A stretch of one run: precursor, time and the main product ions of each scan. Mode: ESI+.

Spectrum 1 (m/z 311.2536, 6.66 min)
293.2394:100 97.1038:42 282.2300:38 137.0829:36 153.1341:32 294.1643:32 120.0889:30 226.1371:30 245.0741:30 295.2108:30 99.0736:28 274.2538:25 276.1687:25 177.8644:23 119.0854:22 167.1366:22 175.1426:21 265.2422:21

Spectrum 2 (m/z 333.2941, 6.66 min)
149.0582:100 151.0965:98 133.0887:38 150.0647:24 149.0352:22 331.1969:21 127.1489:20 113.1242:18 315.1096:15 315.0314:12 164.0650:12 219.1903:12 134.0894:11 278.2192:10 97.0713:10 240.2749:10 183.1902:9 313.2414:9

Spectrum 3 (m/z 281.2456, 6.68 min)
263.2363:100 245.2238:82 111.1160:49 125.1322:43 161.1331:30 151.1099:29 207.1771:27 83.0843:25 264.2212:25 253.2553:25 179.1429:25 246.2278:24 97.1006:24 183.1435:23 149.1341:21 111.0750:20 109.1061:19 263.1895:19

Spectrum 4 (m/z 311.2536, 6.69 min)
311.2561:100 197.1502:14 293.2082:6 293.2496:6 277.2081:4 133.0870:4 99.0690:3 139.1085:3 291.2777:3 309.2683:3 191.1225:3 165.1309:2 294.2513:2 153.1291:2 193.1550:2 295.1863:2 112.1230:2 291.1866:2

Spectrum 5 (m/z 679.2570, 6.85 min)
365.1334:100 337.1013:42 677.4839:24 366.1390:20 338.1068:13 338.0714:7 677.3835:4 251.1110:3 366.0660:3 367.1394:2 163.0811:2 366.0251:2 355.2823:2 433.2773:2

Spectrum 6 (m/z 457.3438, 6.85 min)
457.3456:100 455.3513:20 233.1578:7 189.1650:6 247.1628:6 229.1639:4 207.1754:4 279.2222:4 441.3454:4 398.1190:4 280.2119:3 162.0811:3 153.0775:3 271.2255:3 164.1061:3 143.1054:3 399.2948:3 401.3060:3

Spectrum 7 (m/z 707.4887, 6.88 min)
707.4904:100 365.1322:70 366.1453:17 705.4586:8 391.2779:7 546.4200:7 337.1017:7 704.4550:7 391.2522:5 528.4237:5 704.4977:5 277.2021:4 369.2547:4 528.3591:4 81.0524:3 354.9676:3 283.1594:3 338.0781:3

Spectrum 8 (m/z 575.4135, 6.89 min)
575.4138:100 397.3418:84 398.3427:21 163.0750:8 337.0938:7 415.3597:7 397.2487:5 573.4099:3 365.1272:3 262.1079:3 573.3737:3 416.3581:2 178.1632:2 261.2042:2 365.1503:2 123.1213:2 233.1246:2 572.4124:2

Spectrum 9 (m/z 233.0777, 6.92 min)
233.0764:100 97.1122:8

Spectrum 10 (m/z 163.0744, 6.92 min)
163.0771:100 105.0248:16

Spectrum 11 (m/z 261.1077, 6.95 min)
202.0511:100 243.2138:86 176.1407:60 224.1018:59 123.1190:52 245.2174:50 162.1307:46 205.1172:45 173.0971:42 243.1255:39 190.0727:19 204.1886:19

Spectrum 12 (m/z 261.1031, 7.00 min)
261.1035:100 245.1870:13 163.1382:8 259.2036:7 161.1262:3

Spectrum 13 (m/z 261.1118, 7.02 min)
261.1120:100 99.0803:7 109.1032:7 235.1009:7 209.1641:6 147.0441:4 224.1300:3

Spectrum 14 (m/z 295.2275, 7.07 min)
277.2072:100 256.2572:52 278.2188:38 165.0979:31 239.2046:28 232.2253:24 223.1571:24 81.0659:23 111.1183:22 275.0530:21 95.0516:20 109.1046:20 263.2320:20 245.2315:20 197.1503:19 220.2145:19 279.2175:19 149.1316:19

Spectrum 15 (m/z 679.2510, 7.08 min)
365.1344:100 337.1044:41 366.1397:20 677.4755:12 338.1010:10 677.4105:3 195.0905:2 676.3385:2

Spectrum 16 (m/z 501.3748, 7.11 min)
499.3179:100 305.1537:71 482.4067:66 499.3850:64 258.1485:62 170.1478:54 482.3592:54 499.1958:54 483.3832:53 171.0580:52 228.0987:52 243.0912:52 209.0714:48 231.1022:47 498.3471:44 259.1663:41 341.1934:41 282.2408:40

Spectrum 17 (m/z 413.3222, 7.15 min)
413.3165:100 411.3451:13 95.0881:7 202.1354:6 225.1654:6 379.3110:6 394.3554:6 258.1798:6 411.2541:5 148.0661:5 129.0551:5 207.1359:4 341.3037:4 189.1431:4 199.1321:4 274.1148:4 393.3670:4 126.1034:4

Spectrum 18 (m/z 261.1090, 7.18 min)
261.1073:100 217.0519:10

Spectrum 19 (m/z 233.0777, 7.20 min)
233.0791:100 233.1916:10 232.1316:9 233.0372:9 233.1677:6

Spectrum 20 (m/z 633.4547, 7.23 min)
633.4523:100 337.0980:15 631.4608:15 631.4046:14 631.3381:8 335.2221:8 338.1224:7 335.1766:5 630.4440:5 301.1939:5 337.2844:5 217.0549:5 447.3577:5 353.2416:4 475.2320:4 531.5970:4 279.0861:4 275.2083:4

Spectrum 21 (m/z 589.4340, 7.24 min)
589.4253:100 411.3567:26 277.2084:8 587.3992:7 304.2421:6 295.2328:5 135.1226:4 216.1493:4 291.2017:4 319.2276:4 429.3687:4 249.0863:4 327.2832:4 137.0891:4 217.1949:4 587.3520:4 205.1554:4 571.4260:4

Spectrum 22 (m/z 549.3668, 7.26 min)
546.4005:100 547.3609:69 337.0962:56 532.3677:20 531.3757:15 233.0701:13 547.1874:12 109.0977:11 417.3252:10 296.2045:10 319.2561:9 533.3218:9 107.0838:8 177.1158:8 325.2627:8 530.4213:8 546.3166:8 281.2053:8

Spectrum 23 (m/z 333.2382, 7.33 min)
333.2375:100 149.0585:55 315.1118:9 150.0612:9 316.1373:8 189.1021:8 175.1422:7 105.0376:7 234.1659:7 316.1116:6 273.0694:6 315.1581:5 176.1566:5

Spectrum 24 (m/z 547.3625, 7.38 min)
547.3598:100 545.3845:15 337.0989:13 545.3173:10 545.3436:8 360.2632:6 337.2675:5 545.2772:5 509.3946:5 338.1133:4 220.8436:4 233.0822:4 279.2345:4 267.1725:3 313.0919:3 337.0155:3 170.1039:3 280.1190:3

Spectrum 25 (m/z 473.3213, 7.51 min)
195.0943:100 471.3452:56 149.0637:36 301.2015:35 181.1886:30 297.2814:30 457.3323:27 271.0945:27 217.1144:25 456.3380:25 329.2358:24 187.1382:24 277.2118:24 221.1202:24 261.2594:23 98.0604:23 294.3455:22 312.2693:22

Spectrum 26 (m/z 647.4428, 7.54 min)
337.1011:100 250.1194:16 281.1350:15 221.1168:13 207.0902:12 195.0963:11 349.2003:7 334.2046:6 249.1073:6 275.1991:5 319.2243:5 351.2057:5 645.3817:5 338.1004:5 263.1166:5 281.0879:4 350.2024:4 234.1280:4

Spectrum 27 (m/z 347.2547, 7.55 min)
347.2575:100 165.1157:12 282.2143:11 160.0636:10 200.1148:9 103.0791:7 164.0547:7 151.0935:6 275.0855:5 275.1225:5 327.2630:4 165.8258:3 194.1249:3

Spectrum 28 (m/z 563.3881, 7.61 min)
563.3920:100 207.1358:74 298.1387:39 267.1556:32 249.1445:26 207.0976:23 251.1300:22 561.3417:19 208.0951:18 253.1277:16 266.1482:14 561.4055:14 561.3701:13 165.0884:13 124.0473:12 209.1554:11 252.1311:11 300.1433:10

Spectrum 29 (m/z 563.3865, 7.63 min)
563.3822:100 207.1352:93 267.1548:76 298.1364:62 251.1244:45 561.3841:40 207.0982:38 249.1467:24 266.1509:23 409.2653:22 165.0878:21 337.2520:19 560.3464:18 561.1301:15 124.0455:14 561.1024:12 283.1560:12 560.4326:12

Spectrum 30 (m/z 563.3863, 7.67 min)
563.3915:100 207.1363:76 267.1556:56 207.1027:38 251.1223:35 561.3671:33 165.0888:31 298.1410:30 208.1037:18 266.1507:18 249.1512:15 208.1353:12 337.2368:11 124.0469:11 238.1172:9 561.4117:9 409.2292:9 265.2517:8

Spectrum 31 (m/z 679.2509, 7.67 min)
365.1322:100 337.1057:63 366.1342:28 677.4271:9 338.1069:8 367.1294:4 337.0061:3 676.3733:3 677.3572:3 437.2052:2 280.1502:2 365.0431:2 335.1774:2 382.2288:2

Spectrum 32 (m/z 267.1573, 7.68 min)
265.2527:100 248.2511:45 107.0575:20 203.1458:19 231.1913:18 251.2169:18 265.1902:18 110.1059:17 113.0838:17 122.1081:16 247.2538:16 111.1230:14 151.1392:14 169.0786:13 247.2260:12 189.0920:11 97.1038:11 149.1300:11

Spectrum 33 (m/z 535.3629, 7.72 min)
535.3643:100 533.3810:35 335.2213:6 533.2710:6 497.3249:5 235.2108:5 533.5043:5 279.2257:4 239.0845:3 169.1229:3 380.4039:3 157.1020:3 173.0744:3 223.0624:3 517.3497:3 251.1470:2 197.0317:2 371.0811:2

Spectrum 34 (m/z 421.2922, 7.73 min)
180.9867:100 402.3423:90 419.3361:84 419.2979:73 302.1592:66 311.1323:62 357.3444:58 181.9967:52 374.3334:46 356.3462:45 198.9857:45 405.3830:45 227.0830:43 243.1426:42 243.2067:42 339.1292:40 364.2986:40 162.9526:38

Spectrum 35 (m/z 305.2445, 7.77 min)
305.2438:100 289.2838:9

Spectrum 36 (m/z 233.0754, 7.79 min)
233.0745:100 123.9809:9

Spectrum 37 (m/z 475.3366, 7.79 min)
195.0979:100 475.3315:86 193.0864:14 455.3535:13 303.2221:12 195.0696:12 313.2726:11 313.2282:9 213.0924:9 363.2084:9 455.4398:9 227.0446:8 196.1018:8 205.1679:8 257.2335:8 473.3118:8 377.3518:7 455.2979:7

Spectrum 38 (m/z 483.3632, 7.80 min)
483.3643:100 481.3500:33 295.2088:27 228.2212:23 153.1319:23 97.0873:22 280.1971:21 228.1705:19 189.0943:18 83.0534:17 256.1232:17 207.1014:16 442.3528:16 197.0737:16 465.3983:16 228.1300:15 428.2704:15 151.1515:14

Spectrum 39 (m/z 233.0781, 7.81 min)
233.0747:100

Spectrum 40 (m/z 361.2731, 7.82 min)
163.0778:100 267.2641:16 341.2896:16 164.0792:13 272.1663:13 359.3169:13 105.0366:12 315.2363:9 163.0394:8 112.1136:8 268.2698:7 346.3125:7 167.9274:7 339.1977:6 359.2407:5 234.1948:4 111.1135:4

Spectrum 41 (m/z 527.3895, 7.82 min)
245.1369:100 227.1238:100 339.2882:97 509.3903:45 340.2883:26 510.3881:26 246.1402:24 189.1117:17 125.0966:16 171.0995:16 485.3583:11 339.2469:11 229.1292:10 233.0783:9 325.1053:9 251.0387:9 325.1298:7 381.1873:7

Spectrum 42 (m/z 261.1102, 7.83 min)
261.1114:100 218.1658:8 137.0811:8 173.1364:7 184.0710:5

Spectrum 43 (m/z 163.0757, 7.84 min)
163.0730:100 105.0358:47 105.0215:26 122.1002:18 156.1446:16 147.0708:4

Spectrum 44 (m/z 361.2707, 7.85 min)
163.0756:100 361.2666:99 164.0751:43 105.0333:27 343.3503:22 344.1683:20 359.2947:20 283.1482:19 105.0119:18 306.1389:17 341.2827:17 163.0305:16 267.2581:15 359.2447:12 343.1544:10 359.1869:8 338.2980:7 164.9648:5

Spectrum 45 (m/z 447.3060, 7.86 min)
303.2302:100 304.2272:20 447.3047:20 445.2327:18 167.0686:13 445.2986:12 445.3747:10 445.3467:10 106.0768:7 389.1786:6 401.3450:5 409.3511:5 163.1527:5 304.1917:5 168.0822:4 241.1496:4 357.3470:4 191.0746:4

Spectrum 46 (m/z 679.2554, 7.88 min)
365.1341:100 337.0998:37 366.1393:20 338.1079:11 367.1356:8 366.0518:6 677.3968:5 366.0914:3 677.4291:3 321.2438:3 367.2400:3 365.0214:3 327.2603:3 336.2765:2 566.3651:2 413.2412:2 123.0789:2 321.1814:2

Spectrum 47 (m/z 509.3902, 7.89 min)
509.3844:100 507.3631:21 337.2450:21 337.2735:20 235.1315:18 213.1521:17 173.1230:13 492.4180:13 227.1286:12 244.1704:12 492.3872:12 301.2183:12 506.3024:12 155.1002:11 111.1028:11 187.0849:11 194.1477:10 346.1992:10

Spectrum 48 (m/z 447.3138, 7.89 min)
303.2244:100 447.3100:88 445.3668:66 445.2346:63 445.3402:45 297.2292:42 428.3460:34 183.0909:29 315.1031:29 317.2496:28 304.2303:27 394.2979:27 389.1856:26 303.1818:24 361.2662:24 405.0202:24 83.0847:23 288.2097:23

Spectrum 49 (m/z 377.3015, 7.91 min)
377.3036:100 195.1234:11 375.2706:7 297.2380:5 98.9755:5 137.1239:5 237.1762:4 354.3326:4 375.3745:4 317.2972:4 359.3160:4 111.1108:3 289.1549:3

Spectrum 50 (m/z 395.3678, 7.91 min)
395.3648:100 157.1090:26 169.0844:24 377.3231:24 377.2018:23 163.1530:22 393.2863:21 336.2843:20 201.1643:18 175.1284:17 393.3690:17 161.1113:16 91.0588:15 107.0890:15 268.2200:15 147.1062:14 205.1852:14 241.1954:14

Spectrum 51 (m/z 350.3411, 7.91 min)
350.3431:100 193.1656:13 170.1293:12 205.1941:12 88.0996:12 266.2397:11 140.1034:11 280.2417:11 212.1860:10 333.2858:10 171.1304:9 277.2258:9 282.2766:9 197.1404:8 245.2301:8 198.1896:7 88.1141:7 198.1591:5

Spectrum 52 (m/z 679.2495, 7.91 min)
365.1361:100 337.1042:40 366.1421:19 338.1079:11 677.4742:7 367.1454:5 677.4167:5 338.0742:4 152.1046:3 311.2267:2 507.3628:2 340.1577:2 677.5441:2 291.1958:2

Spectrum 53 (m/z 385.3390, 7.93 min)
367.3306:100 159.1161:49 383.3317:49 325.2932:40 177.1010:38 255.2034:37 368.3455:37 219.2043:34 368.3088:33 147.1100:31 215.1709:29 105.0660:28 160.1246:27 213.1553:26 133.1026:25 214.1701:23 205.1587:22 177.1300:22

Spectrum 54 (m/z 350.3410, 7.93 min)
350.3376:100 333.3030:24 91.0558:20 289.1725:16 281.2652:15 264.1474:10 348.2949:6 156.1053:4 179.1371:4

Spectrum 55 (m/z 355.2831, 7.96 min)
355.2860:100 265.2433:45 331.3032:34 141.0917:31 353.1609:25 309.1401:23 336.3107:20 279.2203:20 256.2630:20 271.2464:19 121.1006:18 189.1250:18 353.2589:18 353.2307:17 341.2954:16 318.1642:16 337.3045:16 181.1539:15

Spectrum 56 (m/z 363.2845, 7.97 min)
363.2801:100 243.0948:6 361.2577:6 291.2041:4 164.0759:4 341.1483:3 309.2090:3 322.1695:3 133.0743:3 361.2196:3 127.0558:3 297.1577:3 243.1206:2 361.1864:2 213.1402:2 216.8771:2 151.8749:2 251.2169:2

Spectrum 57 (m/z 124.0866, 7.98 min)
124.0846:100 123.9654:13 124.0465:7 124.1118:3

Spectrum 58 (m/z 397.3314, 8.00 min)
397.3280:100 189.1135:9 237.1571:8 283.3159:8 315.2547:8 167.1401:7 203.1863:7 317.3044:7 143.0988:7 351.3311:7 381.3472:7 395.3112:6 257.1835:5 287.2668:3

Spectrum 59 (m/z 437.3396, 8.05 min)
437.3396:100 273.1836:6 173.1382:5 219.1709:5 255.1412:4 139.1741:4 211.1537:4 419.3369:3 274.2262:3 199.1499:3 242.1857:3 282.2765:3 161.1368:3 297.1931:3 214.1233:3 189.1665:3 135.1147:3 174.1358:3

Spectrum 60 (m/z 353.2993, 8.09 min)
331.2953:100 353.3035:69 279.2353:38 351.1980:33 313.2872:29 155.0795:26 181.1169:24 256.2378:24 327.2962:23 281.2284:21 300.0293:20 332.2897:19 141.1233:18 135.1044:18 183.1432:17 334.2320:17 153.1256:16 161.1310:16

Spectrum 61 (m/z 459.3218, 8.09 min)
459.3217:100 457.3595:27 439.3530:25 457.3130:16 411.3537:14 440.3648:12 95.0853:10 298.2855:10 301.2176:10 275.1981:8 218.1929:8 297.2824:8 124.1200:8 456.4070:7 205.1957:7 329.2376:7 298.1761:6 111.1155:6

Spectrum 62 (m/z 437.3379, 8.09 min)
437.3393:100 263.2334:12 251.1488:12 399.3436:11 207.1791:10 137.0571:9 420.3066:9 321.2647:9 233.1529:9 303.2018:9 237.1886:8 293.2214:8 236.1692:8 99.0199:8 135.1191:8 301.2559:8 435.3158:8 259.1995:8

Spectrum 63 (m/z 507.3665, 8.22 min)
507.3607:100 505.3690:24 105.0628:13 252.1074:11 389.7103:11 273.1319:11 313.2600:10 181.1088:10 289.2078:10 489.3238:9 95.0867:9 213.1482:9 93.0733:9 349.2433:9 228.1451:8 365.1007:8 401.3462:8 263.2412:8

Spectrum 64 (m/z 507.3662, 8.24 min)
507.3663:100 170.1244:36 246.1779:26 505.3140:25 393.3144:20 323.2890:18 489.4257:16 491.3788:15 411.3249:15 279.1000:13 160.0388:13 228.1535:12 203.1788:12 446.3805:12 95.0192:11 465.3477:11 305.2491:10 321.3006:10

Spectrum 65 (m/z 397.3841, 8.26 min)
193.1864:100 95.0755:77 93.0467:63 221.2374:60 157.0858:56 178.0918:56 197.1420:56 189.1645:54 315.2924:53 217.1546:52 203.1723:51 335.3418:51 113.1362:50 216.1889:49 148.1138:48 395.3190:48 175.1472:47 379.3368:45

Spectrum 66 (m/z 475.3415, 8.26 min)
303.2146:100 475.3409:28 195.1045:22 235.1846:18 185.0916:17 301.1593:17 304.2400:17 327.2574:17 355.2195:16 455.3969:16 223.0961:16 193.0897:15 274.1609:15 345.2592:14 361.2719:14 372.2467:14 440.3465:13 264.2331:13

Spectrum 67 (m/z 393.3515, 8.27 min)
393.3498:100 253.2006:23 139.1433:21 107.0849:21 157.0823:20 295.2390:19 225.1704:18 391.3145:17 300.2031:16 173.1303:15 178.1203:15 253.1584:15 105.0704:14 377.3779:13 159.1214:11 309.2556:10 391.2578:10 318.9375:5

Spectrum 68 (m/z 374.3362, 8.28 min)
149.0464:100 119.0823:67 372.2650:63 281.2668:39 341.1931:33

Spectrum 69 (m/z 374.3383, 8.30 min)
374.3348:100 149.0567:8 107.0881:8 75.0231:6 118.8390:3

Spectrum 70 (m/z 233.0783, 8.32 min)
233.0781:100 178.1619:7

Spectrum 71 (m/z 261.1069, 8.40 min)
261.1055:100 261.0412:11 260.1306:10 261.2161:9

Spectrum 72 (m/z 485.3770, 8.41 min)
297.2792:100 229.1435:53 298.2803:9 467.3785:9 323.2705:7 227.0017:7 211.1298:6 299.2910:6 212.1374:6 468.2899:6 302.2831:5 483.3923:5 451.2979:4 308.6651:4 207.0976:4 239.2504:4 465.4054:3 467.3002:3

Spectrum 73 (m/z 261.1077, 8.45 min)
218.0870:100

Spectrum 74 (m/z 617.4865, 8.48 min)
615.4596:100 319.2235:50 615.4172:39 614.4085:32 335.2213:24 176.0728:20 147.1149:20 366.3076:15 187.1494:14 505.4113:13 599.4501:13 333.1791:13 337.1146:12 519.4142:12 263.2365:12 197.1360:12 417.2777:12 520.3969:12

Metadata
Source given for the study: environmental samples
Acquired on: maXis
Setting: semi-arid steppe facility
Treatment: cadaver decomposition
Material: soil swab near human cadaver
Method: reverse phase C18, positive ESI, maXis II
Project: Postmortem interval prediction using metabolomics - Soil samples during body decomposition
